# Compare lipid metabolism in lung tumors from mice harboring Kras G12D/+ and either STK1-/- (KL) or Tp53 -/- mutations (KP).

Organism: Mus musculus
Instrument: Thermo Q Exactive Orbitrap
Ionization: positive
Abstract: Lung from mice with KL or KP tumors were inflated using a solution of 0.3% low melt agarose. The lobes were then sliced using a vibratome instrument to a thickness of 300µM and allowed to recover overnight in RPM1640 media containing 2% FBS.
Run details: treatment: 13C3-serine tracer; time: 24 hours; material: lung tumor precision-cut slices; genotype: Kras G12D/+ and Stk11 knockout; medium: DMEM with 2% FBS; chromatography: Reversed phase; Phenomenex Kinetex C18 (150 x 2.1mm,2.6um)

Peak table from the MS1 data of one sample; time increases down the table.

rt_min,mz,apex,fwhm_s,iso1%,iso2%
16.55,892.785,7.9e5,18,-,-
16.55,1787.503,7.8e5,18,-,-
16.55,924.730,7.4e5,19,-,-
16.55,605.550,7.4e5,24,-,-
16.55,1790.515,6.2e5,14,105,71
16.55,943.816,1.7e6,21,74,-
16.55,1786.568,8.4e5,6,-,-
16.56,862.803,1.3e6,17,-,-
16.56,1783.552,1.0e6,14,-,-
16.56,958.770,9.9e5,20,-,-
16.57,891.782,1.2e6,21,-,-
16.59,529.498,3.6e6,6,39,-
16.59,908.757,3.4e6,23,-,-
16.59,546.524,3.0e6,7,39,-
16.59,905.808,2.4e6,16,-,-
16.59,565.555,1.2e6,24,-,-
16.59,881.760,8.7e5,15,-,-
16.59,1784.556,8.3e5,5,-,-
16.60,841.766,2.0e6,26,56,-
16.60,933.811,1.2e6,36,-,-
16.61,599.503,9.5e5,20,-,-
16.62,979.844,1.3e6,11,-,-
16.62,1788.508,9.9e5,16,61,-
16.62,844.681,6.4e5,8,-,-
16.62,978.759,3.5e6,16,44,-
16.62,1782.547,1.0e6,15,-,-
16.62,994.733,9.9e5,13,-,-
16.62,585.524,7.0e5,9,-,-
16.63,809.490,5.4e6,7,40,8
16.63,962.780,8.6e5,6,-,-
16.64,956.864,2.7e6,29,-,-
16.64,981.769,2.0e6,15,-,-
16.65,920.718,2.0e6,25,-,-
16.66,953.836,2.6e6,23,-,-
16.66,993.732,9.1e5,15,-,-
16.67,928.796,1.3e6,12,82,-
16.67,996.741,7.8e5,13,-,-
16.68,963.784,6.3e5,10,-,-
16.69,921.718,8.5e5,18,-,-
16.69,982.774,8.2e5,15,-,-
16.69,854.759,5.9e6,52,65,22
16.69,905.748,3.4e6,26,-,-
16.69,980.766,3.1e6,18,-,-
16.69,748.688,1.1e6,17,-,-
16.69,888.766,1.0e6,13,-,-
16.70,977.756,4.7e6,18,-,-
16.70,784.644,2.7e6,9,55,-
16.70,840.765,1.0e6,8,-,-
16.70,869.818,6.7e5,17,-,-
16.70,914.779,6.7e5,9,-,-
16.70,661.614,6.5e5,16,-,-
16.71,597.488,7.8e5,30,-,-
16.72,696.650,1.0e6,9,-,-
16.73,864.801,2.6e6,25,-,-
16.73,505.498,1.5e6,13,48,-
16.73,711.632,1.4e6,10,-,-
16.73,724.717,7.1e5,7,43,-
16.74,680.691,2.9e6,8,-,-
16.75,746.681,3.5e6,21,59,-
16.75,681.695,3.0e6,7,-,-
16.76,682.698,4.4e6,7,50,12
16.76,710.629,3.0e6,12,-,-
16.76,1758.548,7.3e5,18,-,-
16.76,906.848,3.8e6,23,-,-
16.76,867.812,3.4e6,19,53,-
16.76,865.805,1.6e6,19,47,-
16.76,915.812,1.4e6,29,-,-
16.76,957.800,1.3e6,14,43,-
16.76,907.772,1.0e6,13,-,-
16.76,986.852,8.9e5,18,-,-
16.78,627.535,6.6e5,20,-,-
16.79,864.768,1.3e6,10,62,-
16.79,917.827,7.3e5,7,-,-
16.80,843.808,2.5e6,16,-,-
16.80,1761.496,6.4e5,16,-,-
16.81,1759.551,7.3e5,12,-,-
16.82,1764.508,8.2e5,15,-,-
16.82,535.508,7.9e5,40,-,-
16.82,930.791,7.6e5,14,-,-
16.82,572.540,1.1e6,9,49,-
16.82,1034.909,6.6e5,8,-,-
16.83,522.524,1.6e6,12,34,-
16.84,964.868,1.2e6,21,73,-
16.85,844.810,7.9e5,9,-,-
16.86,846.756,9.6e5,13,51,-
16.86,959.745,8.2e5,17,-,-
16.87,882.783,1.3e6,13,-,-
16.87,914.813,6.9e5,19,-,-
16.88,726.697,7.4e5,16,-,-
16.89,890.779,1.2e6,25,-,-
16.89,938.851,9.8e5,30,-,-
16.89,940.794,8.0e5,6,-,-
16.89,933.831,1.1e6,14,-,-
16.89,648.577,9.0e5,19,-,-
16.89,829.727,8.0e5,24,62,-
16.89,987.856,6.9e5,23,-,-
16.90,725.694,1.4e6,16,-,-
16.90,959.864,1.1e6,32,-,-
16.92,830.759,3.7e6,29,-,-
16.92,916.810,2.0e6,27,-,-
16.92,938.815,1.4e6,43,-,-
16.92,938.781,9.3e5,9,-,-
16.93,931.824,2.4e6,19,41,-
16.93,810.660,1.2e6,6,-,-
16.93,888.797,7.6e5,10,-,-
16.93,961.844,6.7e5,22,-,-
16.94,939.852,1.2e6,20,55,-
16.94,884.787,7.0e5,10,-,-
16.95,957.858,3.3e6,36,-,-
16.95,912.799,2.3e6,47,-,-
16.95,941.826,1.1e6,17,-,-
16.95,770.666,7.7e5,7,-,-
16.95,581.532,7.6e5,22,-,-
16.96,954.847,6.8e6,34,-,-
16.96,760.644,2.2e6,10,60,-
16.96,920.821,8.8e5,26,87,-
16.96,886.825,4.8e6,24,-,-
16.96,831.762,2.3e6,27,-,-
16.96,647.573,1.7e6,20,-,-
16.96,892.846,1.5e6,20,-,-
16.96,642.618,9.7e5,12,-,-
16.96,955.822,7.0e5,6,-,-
16.98,578.524,1.4e6,15,-,-
16.98,941.858,6.2e5,14,-,-
16.99,1737.497,1.3e6,16,-,-
16.99,882.784,9.8e5,8,-,-
16.99,723.669,7.8e5,11,41,-
16.99,687.628,7.1e5,9,56,-
17.00,887.828,6.6e6,24,67,86
17.01,885.822,5.8e6,24,-,-
17.01,1736.555,1.6e6,18,-,-
17.01,897.721,1.1e6,16,-,-
17.01,562.527,7.0e5,9,-,-
17.02,884.819,3.8e6,19,-,-
17.02,884.757,3.7e6,19,26,-
17.02,891.841,3.3e6,23,-,-
17.02,576.507,1.7e6,20,-,-
17.03,722.665,1.8e6,10,-,-
17.03,1741.510,1.5e6,17,-,-
17.03,1738.500,9.4e5,16,-,-
17.03,1743.516,8.9e5,18,58,-
17.03,605.532,8.0e5,18,-,-
17.03,894.852,7.6e5,20,-,-
17.03,960.840,6.9e5,35,-,-
17.03,958.859,1.8e6,35,-,-
17.03,1737.559,1.6e6,14,-,-
17.03,917.812,1.2e6,20,-,-
17.03,815.700,6.8e5,18,-,-
17.03,811.666,6.6e5,12,-,-
17.03,552.507,6.4e5,7,-,-
17.04,1734.548,2.8e6,16,-,-
17.04,1736.494,1.4e6,16,-,-
17.04,935.838,1.2e6,16,-,-
17.04,1739.566,6.8e5,17,-,-
17.05,899.730,2.2e6,23,39,-
17.05,905.800,2.0e6,16,42,-
17.05,893.849,1.3e6,23,-,-
17.05,1742.513,1.3e6,14,-,-
17.05,840.764,9.2e5,7,71,-
17.05,978.851,8.1e5,5,81,-
17.05,960.868,6.7e5,17,-,-
17.06,896.718,3.2e6,26,-,-
17.06,1739.504,2.2e6,17,100,-
17.06,857.761,1.4e6,16,-,-
17.07,890.838,3.8e6,19,-,-
17.07,577.519,3.2e6,49,-,-
17.07,1732.542,2.0e6,16,77,-
17.07,578.512,1.9e6,20,47,-
17.07,580.529,1.9e6,23,-,-
17.07,914.778,9.0e5,15,-,-
17.07,817.765,6.6e5,17,-,-
17.07,849.814,6.2e5,19,-,-
17.08,883.814,4.9e6,23,-,-
17.08,736.645,4.4e6,12,49,19
17.08,898.725,4.1e6,23,-,-
17.08,575.503,3.8e6,22,-,-
17.08,907.806,2.9e6,18,-,-
17.08,860.771,1.3e6,8,-,-
17.08,531.514,1.0e6,9,-,-
17.09,601.519,3.9e6,20,44,-
17.09,838.777,2.6e6,21,-,-
17.09,858.764,7.7e5,10,-,-
17.09,832.766,6.4e5,24,-,-
17.09,855.743,6.1e5,20,-,-
17.10,604.529,2.1e6,20,-,-
17.10,1034.907,6.5e5,26,-,-
17.10,915.782,6.1e5,23,-,-
17.10,895.715,5.0e6,25,-,-
17.10,919.818,1.7e6,27,-,-
17.10,918.814,9.5e5,16,-,-
17.10,742.635,7.2e5,9,-,-
17.11,835.795,5.8e6,29,27,-
17.11,548.540,1.3e6,8,36,-
17.11,891.803,9.6e5,19,-,-
17.11,861.774,8.1e5,13,-,-
17.12,1731.538,1.6e6,16,-,-
17.13,1735.552,2.8e6,16,-,-
17.13,1738.562,1.1e6,15,-,-
17.15,888.794,1.0e6,24,-,-
17.16,910.734,1.9e6,15,-,-
